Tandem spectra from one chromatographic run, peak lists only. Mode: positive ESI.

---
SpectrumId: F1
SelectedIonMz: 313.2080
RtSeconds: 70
peaks:
  109.1092: 34
  123.1036: 41
  166.9907: 29
  204.8970: 37
  239.1457: 28
  249.0773: 26
  257.2008: 29
  295.1304: 35
  296.1995: 100
  297.0685: 25

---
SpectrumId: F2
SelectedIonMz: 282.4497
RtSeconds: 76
peaks:
  109.0813: 12
  111.1506: 14
  149.1957: 15
  177.1514: 17
  226.1064: 21
  245.1638: 32
  247.1963: 100
  248.1317: 15
  263.1067: 13
  265.2125: 94

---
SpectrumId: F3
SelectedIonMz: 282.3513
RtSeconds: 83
peaks:
  149.1492: 16
  163.1356: 15
  177.1211: 19
  226.1279: 11
  245.1254: 22
  247.2043: 100
  248.2055: 11
  263.1556: 40
  264.2123: 11
  265.2496: 85

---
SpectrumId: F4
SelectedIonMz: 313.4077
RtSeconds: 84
peaks:
  109.0985: 57
  172.1861: 50
  207.0531: 40
  239.1042: 76
  257.2603: 92
  294.2772: 77
  294.8025: 52
  295.2298: 92
  296.1857: 100
  297.2366: 62

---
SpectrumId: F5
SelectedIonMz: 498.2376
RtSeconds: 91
peaks:
  336.9031: 37
  402.0105: 47
  420.0383: 100
  461.9873: 42
  463.0346: 52
  469.9586: 29
  480.0443: 68
  480.8739: 37
  481.1002: 31
  482.0263: 60

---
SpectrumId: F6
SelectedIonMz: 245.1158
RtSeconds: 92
peaks:
  143.0439: 30
  144.1124: 31
  175.1539: 29
  189.1561: 25
  199.1227: 100
  207.0804: 32
  217.1558: 92
  225.0334: 66
  227.1272: 60
  242.8751: 28

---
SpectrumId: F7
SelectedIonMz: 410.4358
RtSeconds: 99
peaks:
  162.0755: 31
  189.1171: 17
  190.0495: 86
  217.1249: 15
  283.1359: 100
  284.1740: 14
  288.9999: 35
  387.4670: 12
  391.1626: 11
  392.0111: 23

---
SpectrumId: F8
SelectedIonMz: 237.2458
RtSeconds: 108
peaks:
  107.9724: 6
  118.0492: 100
  149.1145: 3
  149.9733: 6
  177.0118: 6
  189.0910: 6
  195.0192: 20
  206.9694: 3
  217.0863: 13
  219.2346: 4

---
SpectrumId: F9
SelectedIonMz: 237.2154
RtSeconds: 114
peaks:
  108.0246: 5
  118.0555: 100
  149.9954: 5
  175.0742: 7
  177.0271: 12
  177.9748: 3
  189.0976: 9
  193.0516: 6
  195.0450: 21
  217.0910: 17

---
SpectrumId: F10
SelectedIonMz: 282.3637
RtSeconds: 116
peaks:
  135.1339: 15
  149.1417: 20
  177.1788: 16
  195.1255: 11
  228.0359: 11
  237.0573: 12
  247.2067: 100
  263.1858: 39
  265.2775: 73
  266.2355: 13

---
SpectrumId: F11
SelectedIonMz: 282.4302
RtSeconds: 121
peaks:
  135.1585: 18
  149.1960: 23
  163.1250: 13
  181.1040: 12
  226.0692: 13
  237.0372: 11
  247.2422: 100
  263.1199: 37
  264.0224: 16
  265.2038: 92

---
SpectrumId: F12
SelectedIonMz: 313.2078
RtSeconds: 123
peaks:
  109.1339: 77
  111.0832: 39
  123.1155: 66
  253.0612: 36
  257.1449: 68
  293.2615: 36
  293.8475: 41
  295.1542: 87
  296.2852: 100
  297.2397: 44

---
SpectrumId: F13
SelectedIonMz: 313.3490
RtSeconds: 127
peaks:
  139.0533: 26
  146.1281: 32
  195.1159: 26
  243.0531: 24
  286.1700: 26
  287.1779: 26
  293.8856: 35
  295.0669: 63
  296.3665: 100
  297.1508: 82

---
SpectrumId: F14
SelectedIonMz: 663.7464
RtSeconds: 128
peaks:
  495.2683: 19
  496.2795: 14
  551.2307: 100
  552.1896: 25
  553.2374: 11
  607.2961: 74
  608.2708: 26
  608.5146: 7
  623.7241: 6
  646.7241: 7

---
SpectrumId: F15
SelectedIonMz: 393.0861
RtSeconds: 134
peaks:
  149.0093: 78
  167.0150: 39
  251.0281: 34
  268.1492: 100
  269.1542: 41
  279.0690: 85
  335.2325: 34
  359.0992: 39
  375.2238: 30
  377.3202: 65

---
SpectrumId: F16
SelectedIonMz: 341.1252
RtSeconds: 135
peaks:
  159.9279: 33
  226.2131: 36
  243.1162: 33
  265.1727: 64
  282.2305: 63
  285.3555: 83
  322.2375: 100
  323.2424: 59
  323.9387: 57
  325.1144: 50

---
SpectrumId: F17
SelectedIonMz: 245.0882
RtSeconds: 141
peaks:
  164.9469: 26
  181.1051: 54
  199.0664: 100
  200.1056: 32
  204.0170: 28
  207.0651: 40
  217.0448: 70
  221.9913: 38
  225.1695: 45
  227.1236: 84

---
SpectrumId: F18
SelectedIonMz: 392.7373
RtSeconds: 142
peaks:
  149.0334: 100
  167.0285: 28
  251.0236: 21
  265.2029: 30
  266.0883: 22
  267.1168: 23
  268.1324: 75
  269.1053: 52
  279.0588: 42
  376.1824: 27

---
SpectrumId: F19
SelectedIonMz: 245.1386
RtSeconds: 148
peaks:
  120.1078: 29
  155.0398: 26
  173.1068: 22
  177.1786: 19
  199.0880: 45
  207.0723: 23
  215.0267: 26
  217.1154: 41
  224.9790: 58
  227.0528: 100

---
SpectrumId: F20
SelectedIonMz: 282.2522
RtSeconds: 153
peaks:
  121.1111: 19
  135.1526: 15
  149.1198: 19
  177.0589: 14
  226.0199: 13
  245.1439: 20
  247.2419: 98
  263.0928: 30
  264.0589: 16
  265.2136: 100

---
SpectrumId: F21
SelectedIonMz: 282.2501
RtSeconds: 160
peaks:
  149.1870: 14
  163.0863: 17
  237.0250: 16
  245.1516: 27
  247.1998: 100
  263.0061: 32
  263.2370: 39
  264.1920: 25
  265.2068: 89
  266.1716: 14

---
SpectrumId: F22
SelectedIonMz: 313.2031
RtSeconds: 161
peaks:
  219.1781: 54
  257.2424: 65
  267.9853: 37
  277.1208: 27
  283.0717: 35
  293.9686: 100
  295.1870: 46
  295.8532: 70
  296.1097: 49
  297.0369: 54

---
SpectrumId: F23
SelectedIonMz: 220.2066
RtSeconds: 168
peaks:
  137.0845: 4
  149.0616: 11
  158.9951: 5
  161.0905: 68
  178.1156: 11
  199.9053: 4
  200.9950: 100
  202.0760: 67
  203.0218: 12
  209.2404: 6

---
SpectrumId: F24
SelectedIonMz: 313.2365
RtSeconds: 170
peaks:
  123.0901: 31
  179.1364: 28
  249.1600: 30
  265.9877: 41
  267.0638: 32
  294.0538: 65
  295.1556: 63
  295.9515: 28
  296.3703: 100
  297.8636: 25

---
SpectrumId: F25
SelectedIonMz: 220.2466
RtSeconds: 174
peaks:
  115.8972: 4
  137.0527: 7
  159.0837: 4
  161.0705: 13
  175.1152: 6
  189.0528: 10
  190.2096: 5
  200.9548: 100
  202.0054: 11
  217.7494: 2

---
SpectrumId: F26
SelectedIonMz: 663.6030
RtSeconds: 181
peaks:
  495.2333: 17
  496.2461: 10
  551.2789: 67
  552.2004: 33
  597.8878: 7
  599.9614: 9
  607.3151: 100
  608.2721: 16
  608.4288: 5
  625.8711: 6

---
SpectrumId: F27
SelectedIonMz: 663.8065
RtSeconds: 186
peaks:
  495.2328: 20
  496.2555: 16
  551.3141: 82
  552.2999: 40
  553.3021: 11
  554.8293: 8
  572.9460: 8
  607.2852: 100
  608.3855: 22
  618.8041: 10

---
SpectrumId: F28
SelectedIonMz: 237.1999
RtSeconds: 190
peaks:
  102.0613: 2
  108.0263: 5
  118.0630: 100
  149.9684: 5
  175.0821: 4
  177.0402: 12
  189.1077: 3
  195.0336: 14
  217.1020: 4
  219.0024: 5

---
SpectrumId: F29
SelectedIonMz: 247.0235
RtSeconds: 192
peaks:
  120.1270: 100
  161.1123: 37
  174.0424: 21
  177.0273: 22
  199.1537: 69
  200.1292: 20
  205.9307: 89
  217.1448: 53
  218.0739: 22
  227.2108: 21

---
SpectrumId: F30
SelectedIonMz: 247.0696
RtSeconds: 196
peaks:
  120.1445: 100
  137.1437: 45
  162.0319: 34
  185.1407: 31
  186.1101: 44
  198.9751: 33
  217.1534: 68
  227.0554: 61
  229.0256: 34
  229.2046: 39

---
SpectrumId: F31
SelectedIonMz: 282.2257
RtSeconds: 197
peaks:
  138.0869: 29
  165.1380: 20
  204.1347: 21
  237.0970: 37
  245.1650: 23
  246.1226: 21
  247.2250: 100
  263.1121: 79
  264.0553: 30
  265.2264: 97

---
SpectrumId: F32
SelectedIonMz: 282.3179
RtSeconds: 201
peaks:
  109.1317: 19
  151.0620: 13
  166.9642: 12
  226.0324: 13
  237.0672: 51
  245.1816: 27
  247.2433: 100
  263.1319: 59
  265.2193: 59
  266.2385: 13

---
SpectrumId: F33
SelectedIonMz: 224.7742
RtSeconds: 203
peaks:
  109.1508: 33
  145.0534: 16
  159.0844: 21
  163.0298: 23
  165.1218: 46
  177.0797: 33
  179.0722: 38
  181.0752: 100
  205.0802: 71
  207.0169: 64

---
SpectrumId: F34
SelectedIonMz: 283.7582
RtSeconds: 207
peaks:
  135.1547: 4
  149.0610: 3
  182.0633: 6
  237.0910: 3
  238.1860: 62
  239.0490: 6
  247.2388: 15
  264.0566: 6
  265.2532: 22
  266.1245: 100

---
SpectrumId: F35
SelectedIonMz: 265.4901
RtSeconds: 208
peaks:
  121.1173: 7
  135.0732: 8
  151.0740: 7
  219.0548: 7
  221.1002: 16
  229.0648: 7
  238.1619: 100
  246.2519: 10
  247.0685: 22
  247.2453: 7

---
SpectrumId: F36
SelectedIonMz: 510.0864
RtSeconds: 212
peaks:
  281.0881: 28
  356.0590: 23
  414.0966: 14
  436.1455: 46
  437.0703: 18
  467.1137: 15
  474.1100: 17
  490.0996: 16
  492.0754: 100
  493.1133: 45

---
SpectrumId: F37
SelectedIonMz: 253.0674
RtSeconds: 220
peaks:
  165.1632: 10
  191.0755: 17
  195.0947: 6
  206.0279: 5
  207.0790: 30
  208.0642: 5
  209.0756: 100
  217.0511: 5
  233.0532: 8
  235.1445: 12

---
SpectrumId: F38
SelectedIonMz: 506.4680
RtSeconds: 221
peaks:
  354.0266: 8
  378.0757: 11
  379.0792: 5
  396.0773: 6
  434.1005: 9
  470.0786: 17
  471.1099: 20
  472.0982: 7
  488.0741: 100
  489.0472: 34

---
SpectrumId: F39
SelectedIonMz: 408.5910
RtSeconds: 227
peaks:
  240.0060: 54
  240.9948: 29
  313.0621: 24
  336.0259: 63
  337.0428: 100
  338.0862: 24
  352.0840: 44
  378.0737: 97
  390.1272: 40
  391.0975: 63

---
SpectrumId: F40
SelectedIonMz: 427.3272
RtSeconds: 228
peaks:
  257.9680: 17
  259.0209: 3
  313.0414: 3
  369.0746: 4
  378.1015: 4
  391.0803: 12
  392.1138: 4
  408.0899: 23
  409.0850: 100
  410.0319: 22

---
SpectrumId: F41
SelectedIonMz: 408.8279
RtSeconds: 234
peaks:
  240.0271: 67
  241.0290: 24
  336.0559: 93
  337.0714: 100
  338.0265: 37
  352.0960: 56
  378.0909: 97
  379.0702: 26
  390.0794: 60
  391.0679: 56

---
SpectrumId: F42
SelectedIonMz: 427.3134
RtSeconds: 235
peaks:
  240.9491: 4
  257.9782: 22
  313.0735: 4
  378.0348: 3
  390.1258: 3
  391.1105: 10
  392.1137: 4
  408.1311: 30
  409.0966: 100
  410.0620: 14

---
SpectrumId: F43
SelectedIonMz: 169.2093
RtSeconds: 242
peaks:
  111.0636: 81
  123.0319: 31
  125.1137: 100
  129.1384: 3
  147.1783: 22
  149.1569: 98
  150.9868: 8
  151.1787: 39
  152.0570: 65
  153.0478: 10

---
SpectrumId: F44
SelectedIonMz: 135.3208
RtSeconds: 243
peaks:
  110.9278: 63
  126.0845: 100

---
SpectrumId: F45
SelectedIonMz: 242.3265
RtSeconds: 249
peaks:
  109.0960: 15
  121.1330: 27
  135.1203: 13
  137.1270: 13
  140.1281: 34
  154.1082: 40
  163.0831: 28
  181.1789: 12
  223.1130: 24
  224.1695: 100

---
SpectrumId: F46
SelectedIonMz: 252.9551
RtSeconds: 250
peaks:
  179.0671: 7
  181.1238: 6
  191.0969: 11
  209.0788: 100
  221.0985: 6
  223.0856: 7
  232.1072: 9
  233.1107: 19
  234.1073: 34
  235.0771: 76

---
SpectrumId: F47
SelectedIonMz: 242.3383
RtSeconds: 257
peaks:
  123.1264: 20
  163.1077: 40
  179.0623: 84
  181.0967: 24
  205.0944: 31
  207.0797: 45
  222.0668: 42
  223.1043: 94
  224.1274: 100
  225.0740: 36

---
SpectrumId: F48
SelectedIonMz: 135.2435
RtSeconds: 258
peaks:
  117.1233: 100
  131.5530: 70

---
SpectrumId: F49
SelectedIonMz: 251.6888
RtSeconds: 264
peaks:
  159.1143: 4
  175.1204: 8
  177.0560: 7
  187.1287: 17
  204.0545: 13
  205.0473: 36
  215.0238: 10
  223.0819: 7
  233.0912: 100
  234.0644: 7

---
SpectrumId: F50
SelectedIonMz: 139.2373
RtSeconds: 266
peaks:
  109.1781: 100
  123.0724: 4

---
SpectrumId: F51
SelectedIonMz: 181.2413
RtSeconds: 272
peaks:
  109.1139: 9
  111.0481: 3
  121.1225: 36
  123.0506: 7
  137.0661: 5
  139.1462: 100
  145.1265: 5
  151.1098: 11
  163.1213: 20

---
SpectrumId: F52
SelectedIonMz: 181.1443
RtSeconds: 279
peaks:
  105.1451: 6
  123.0526: 5
  137.0773: 16
  139.0888: 100
  145.0876: 6
  153.1781: 15
  161.0843: 4
  162.0320: 10
  162.9956: 30
  163.0964: 8

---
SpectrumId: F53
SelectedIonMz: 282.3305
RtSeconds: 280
peaks:
  150.0759: 4
  162.0927: 54
  163.0687: 8
  180.0895: 100
  181.0009: 10
  198.0591: 10
  199.1483: 2
  252.0963: 11
  264.1226: 73
  265.1232: 8

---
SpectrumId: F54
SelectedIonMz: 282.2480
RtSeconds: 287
peaks:
  162.1027: 48
  180.0918: 100
  198.0532: 13
  245.1300: 9
  247.2225: 22
  252.1598: 13
  262.1040: 10
  263.0659: 14
  264.1303: 84
  265.2065: 20

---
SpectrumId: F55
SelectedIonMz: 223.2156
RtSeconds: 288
peaks:
  139.0546: 6
  163.1112: 9
  175.0867: 5
  177.0382: 5
  179.0951: 57
  180.1537: 6
  181.0730: 100
  203.0547: 23
  204.0460: 5
  204.9087: 5

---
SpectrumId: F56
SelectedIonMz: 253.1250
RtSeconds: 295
peaks:
  150.1009: 19
  157.0471: 12
  168.0753: 24
  191.0711: 16
  207.1042: 28
  217.1334: 11
  233.0749: 100
  234.1004: 20
  235.0926: 46
  251.0724: 12

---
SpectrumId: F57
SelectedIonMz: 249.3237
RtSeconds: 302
peaks:
  189.0970: 6
  203.0718: 11
  213.1645: 2
  231.0508: 100

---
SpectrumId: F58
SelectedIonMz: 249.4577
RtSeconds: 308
peaks:
  189.0840: 2
  203.0726: 13
  220.0529: 11
  220.9893: 2
  231.0462: 100
  232.0314: 4

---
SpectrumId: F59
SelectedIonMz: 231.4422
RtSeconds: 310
peaks:
  123.0949: 44
  171.0693: 54
  185.0569: 37
  186.0842: 39
  189.0459: 83
  194.9594: 43
  199.0844: 47
  203.0578: 84
  209.1337: 39
  213.0572: 100

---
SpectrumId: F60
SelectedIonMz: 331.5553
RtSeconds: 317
peaks:
  244.2341: 5
  245.9844: 6
  284.0516: 8
  285.9871: 5
  300.1538: 6
  301.1953: 100
  302.1736: 20
  312.0861: 28
  313.1553: 17
  314.0842: 9

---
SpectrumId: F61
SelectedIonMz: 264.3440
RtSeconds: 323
peaks:
  162.1000: 14
  164.0930: 68
  179.0922: 10
  180.0870: 66
  182.1129: 9
  208.0729: 9
  222.1804: 5
  236.0873: 7
  246.1098: 100
  247.1270: 8

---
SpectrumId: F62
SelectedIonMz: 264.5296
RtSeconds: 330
peaks:
  162.1081: 13
  164.1044: 66
  179.1300: 14
  180.0389: 71
  181.0873: 9
  182.1374: 9
  235.1333: 10
  245.0500: 25
  246.0878: 100
  247.0754: 37

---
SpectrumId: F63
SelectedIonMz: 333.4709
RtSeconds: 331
peaks:
  203.1290: 9
  206.1486: 13
  232.1556: 22
  234.1816: 8
  246.1808: 26
  262.2078: 12
  301.2145: 17
  303.2007: 100
  304.1988: 23
  315.2094: 15

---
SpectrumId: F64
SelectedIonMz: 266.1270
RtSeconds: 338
peaks:
  129.1144: 14
  164.0844: 100
  180.0562: 8
  182.1371: 63
  220.2052: 6
  236.1640: 12
  246.1131: 18
  247.0906: 21
  248.1453: 87
  249.1277: 10

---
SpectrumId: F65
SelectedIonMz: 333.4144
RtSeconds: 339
peaks:
  203.1173: 16
  206.1666: 15
  234.0937: 14
  246.1734: 25
  249.0856: 27
  274.1056: 13
  302.2095: 14
  303.1894: 100
  314.1106: 43
  315.1619: 41

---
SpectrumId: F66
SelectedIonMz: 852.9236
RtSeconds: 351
peaks:
  398.2980: 20
  399.2894: 4
  560.4119: 5
  561.3054: 2
  706.3920: 100
  707.4091: 45
  708.3437: 12

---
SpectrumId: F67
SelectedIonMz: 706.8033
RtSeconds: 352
peaks:
  380.3559: 5
  381.3623: 3
  398.3391: 66
  399.3457: 17
  560.3364: 100
  561.2819: 39
  562.3529: 7
  652.1781: 2
  688.0139: 3

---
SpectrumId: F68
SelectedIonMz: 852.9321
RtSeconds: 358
peaks:
  380.3292: 3
  381.2482: 2
  398.2827: 22
  399.2790: 6
  560.3673: 5
  706.3982: 100
  707.3760: 48
  708.3708: 10
  833.9532: 2

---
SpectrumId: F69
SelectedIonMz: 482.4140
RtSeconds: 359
peaks:
  256.0386: 5
  286.0541: 71
  287.0545: 8
  434.1639: 34
  435.1702: 19
  446.1853: 21
  447.1979: 12
  463.2402: 7
  464.1119: 100
  465.1302: 44

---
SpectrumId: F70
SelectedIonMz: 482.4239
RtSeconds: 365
peaks:
  286.0486: 67
  287.0132: 9
  434.1521: 43
  435.1290: 14
  446.1560: 22
  447.1803: 12
  463.2312: 9
  464.1592: 100
  464.8425: 12
  465.1490: 31

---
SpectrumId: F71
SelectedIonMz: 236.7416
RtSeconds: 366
peaks:
  118.0675: 13
  173.0636: 4
  175.1246: 42
  177.0868: 5
  189.0907: 6
  191.1764: 5
  199.0498: 4
  207.1721: 10
  217.0965: 100
  218.1315: 12

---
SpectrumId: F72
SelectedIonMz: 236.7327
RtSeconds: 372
peaks:
  103.1128: 5
  114.8893: 6
  118.0693: 26
  159.0361: 10
  175.1212: 27
  191.0485: 5
  207.1236: 6
  217.1079: 100
  218.0882: 7
  219.1389: 13

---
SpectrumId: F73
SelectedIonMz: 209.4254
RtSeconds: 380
peaks:
  107.1338: 6
  109.1448: 2
  121.1378: 8
  133.1532: 7
  135.1381: 5
  137.1443: 17
  149.1537: 100
  167.1410: 79
  173.1073: 9
  191.1200: 15

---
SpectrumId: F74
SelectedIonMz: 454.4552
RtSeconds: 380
peaks:
  169.1253: 11
  213.0873: 6
  242.1721: 100
  243.2001: 16

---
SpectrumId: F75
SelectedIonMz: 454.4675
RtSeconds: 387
peaks:
  169.1069: 15
  213.0848: 10
  242.2069: 100
  243.2030: 14
  435.1669: 4
  437.1371: 5

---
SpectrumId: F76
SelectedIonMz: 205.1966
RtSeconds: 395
peaks:
  100.0370: 36
  144.0467: 100
  144.9614: 28
  147.0929: 42
  162.0840: 32
  175.0529: 62
  177.1155: 31
  184.9902: 39
  186.8029: 21
  187.9274: 16

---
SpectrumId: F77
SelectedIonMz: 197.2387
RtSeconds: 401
peaks:
  121.0153: 8
  123.0731: 39
  125.0824: 100
  126.0568: 10
  135.0861: 29
  137.0946: 17
  141.1155: 34
  151.0529: 9
  153.0957: 11
  179.0868: 11

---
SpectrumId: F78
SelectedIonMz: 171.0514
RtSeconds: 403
peaks:
  123.1322: 26
  136.0523: 14
  141.0908: 22
  150.9685: 6
  151.1475: 18
  153.1297: 100
  154.0520: 7

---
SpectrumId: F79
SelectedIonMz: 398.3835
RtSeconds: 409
peaks:
  157.1023: 35
  159.1016: 21
  253.1304: 20
  296.1407: 48
  310.0840: 19
  314.0679: 41
  327.2823: 42
  379.1644: 100
  380.2797: 22
  381.1870: 74

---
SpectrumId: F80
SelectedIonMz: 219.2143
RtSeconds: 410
peaks:
  109.1417: 57
  143.1469: 55
  159.1152: 72
  161.1467: 68
  172.9290: 92
  177.0124: 56
  191.1656: 36
  197.1467: 51
  199.2179: 100
  200.9826: 47

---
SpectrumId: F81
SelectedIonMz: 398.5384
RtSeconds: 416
peaks:
  195.1517: 52
  313.1238: 76
  314.2341: 40
  369.1535: 62
  378.9592: 48
  379.1736: 100
  380.1343: 100
  381.0483: 79
  381.2620: 64
  382.1589: 43

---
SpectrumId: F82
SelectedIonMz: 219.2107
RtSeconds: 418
peaks:
  125.0669: 19
  143.1399: 18
  172.9443: 62
  175.1487: 34
  176.0220: 29
  176.8631: 30
  189.0448: 45
  191.2449: 100
  199.0916: 49
  201.0278: 76

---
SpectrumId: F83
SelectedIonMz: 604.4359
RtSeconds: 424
peaks:
  233.0457: 31
  354.0591: 32
  372.1429: 36
  499.1768: 100
  527.1454: 40
  544.1628: 63
  558.1670: 36
  574.2066: 30
  586.1453: 95
  587.1763: 43

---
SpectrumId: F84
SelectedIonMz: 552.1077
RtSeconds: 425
peaks:
  169.0952: 15
  186.8694: 13
  187.0757: 14
  355.1854: 100
  356.0449: 17
  372.3344: 25
  372.6797: 53
  373.1271: 73
  373.9194: 12
  535.3666: 11

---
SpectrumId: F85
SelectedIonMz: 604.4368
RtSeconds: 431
peaks:
  372.1444: 45
  499.1950: 58
  512.1237: 55
  527.1301: 35
  544.1299: 41
  545.1128: 52
  569.0806: 91
  585.0872: 82
  586.1147: 89
  587.1514: 100

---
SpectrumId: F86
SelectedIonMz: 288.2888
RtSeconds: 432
peaks:
  190.1123: 11
  203.1554: 8
  204.1083: 100
  205.1175: 4
  228.1664: 17
  232.1505: 58
  246.1596: 36
  252.1494: 7
  260.1680: 16
  270.1781: 38

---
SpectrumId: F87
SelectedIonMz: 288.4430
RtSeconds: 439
peaks:
  203.1003: 20
  204.1029: 100
  228.1292: 24
  232.1326: 72
  242.1937: 18
  246.1434: 34
  252.1136: 19
  260.1183: 18
  269.1970: 40
  270.1894: 49

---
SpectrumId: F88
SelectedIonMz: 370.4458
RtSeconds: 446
peaks:
  121.0523: 16
  165.0526: 35
  232.1369: 11
  234.1504: 11
  250.1434: 100
  251.1725: 16
  342.2026: 15
  351.1190: 18
  352.1314: 27
  353.1208: 32

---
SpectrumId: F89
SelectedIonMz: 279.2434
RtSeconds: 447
peaks:
  121.1323: 43
  135.1260: 100
  149.0839: 51
  161.1291: 27
  163.1800: 25
  217.0898: 56
  241.0950: 41
  259.1400: 40
  260.1435: 29
  261.1559: 27

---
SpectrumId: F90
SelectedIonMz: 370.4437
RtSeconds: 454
peaks:
  232.0527: 26
  250.1572: 100
  273.0362: 33
  311.0911: 27
  324.0893: 54
  339.0532: 26
  341.0285: 27
  351.0557: 92
  352.1754: 80
  353.0756: 49

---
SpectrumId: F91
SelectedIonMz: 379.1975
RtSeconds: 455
peaks:
  138.0947: 91
  139.0950: 22
  179.0535: 35
  207.0750: 36
  235.1025: 100
  251.0767: 62
  253.1128: 29
  275.1475: 55
  335.1221: 74
  360.1573: 26

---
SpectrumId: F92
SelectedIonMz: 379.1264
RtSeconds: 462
peaks:
  138.0673: 44
  207.0754: 33
  235.1185: 85
  251.1184: 60
  252.0780: 19
  253.1327: 19
  263.1263: 49
  275.1239: 66
  335.1501: 100
  359.1932: 21

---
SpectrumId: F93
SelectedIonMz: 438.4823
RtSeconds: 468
peaks:
  197.1378: 16
  198.1673: 2
  242.1676: 100
  243.1983: 12

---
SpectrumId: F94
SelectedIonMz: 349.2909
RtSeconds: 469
peaks:
  235.0541: 14
  256.2538: 19
  276.9996: 11
  319.2749: 14
  319.8583: 10
  321.0500: 19
  330.1346: 23
  331.1878: 100
  332.0683: 18
  333.1255: 10

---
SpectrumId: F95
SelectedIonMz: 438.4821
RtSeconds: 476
peaks:
  197.1469: 16
  242.1835: 100
  243.2025: 13

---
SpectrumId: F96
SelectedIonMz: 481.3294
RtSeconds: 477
peaks:
  205.1416: 4
  233.1081: 11
  267.1114: 3
  411.1488: 17
  435.2179: 6
  437.2147: 3
  461.2117: 3
  463.1751: 10
  464.1888: 5
  465.1696: 100

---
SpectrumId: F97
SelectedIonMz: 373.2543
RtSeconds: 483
peaks:
  127.1217: 41
  133.1282: 10
  151.1356: 16
  169.1001: 38
  187.0638: 100
  205.0393: 10
  264.1285: 34
  354.1284: 12
  355.1378: 12
  356.1378: 15

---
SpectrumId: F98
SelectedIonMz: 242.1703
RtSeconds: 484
peaks:
  119.1227: 11
  125.1284: 27
  163.0219: 16
  167.0219: 10
  168.0859: 42
  184.9630: 19
  186.0700: 35
  223.0559: 100
  224.1039: 16
  226.0006: 14

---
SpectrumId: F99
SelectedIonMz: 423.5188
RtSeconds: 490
peaks:
  222.9854: 10
  295.1307: 27
  325.0991: 10
  350.9005: 10
  351.0715: 11
  369.1349: 8
  379.2060: 10
  395.2505: 12
  405.2646: 29
  407.2743: 100

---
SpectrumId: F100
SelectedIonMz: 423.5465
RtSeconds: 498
peaks:
  251.0896: 10
  297.1833: 11
  339.0519: 10
  353.1231: 12
  367.1599: 9
  387.1986: 26
  404.2868: 40
  405.2502: 100
  406.2791: 29
  407.1302: 16

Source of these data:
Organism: Fungi
MS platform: amaZon X
Preparation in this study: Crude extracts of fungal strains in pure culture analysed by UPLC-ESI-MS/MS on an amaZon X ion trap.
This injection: material: crude extract of pure fungal culture; method: UPLC-ESI-MS/MS, amaZon X; setting: root endosphere isolate
Project: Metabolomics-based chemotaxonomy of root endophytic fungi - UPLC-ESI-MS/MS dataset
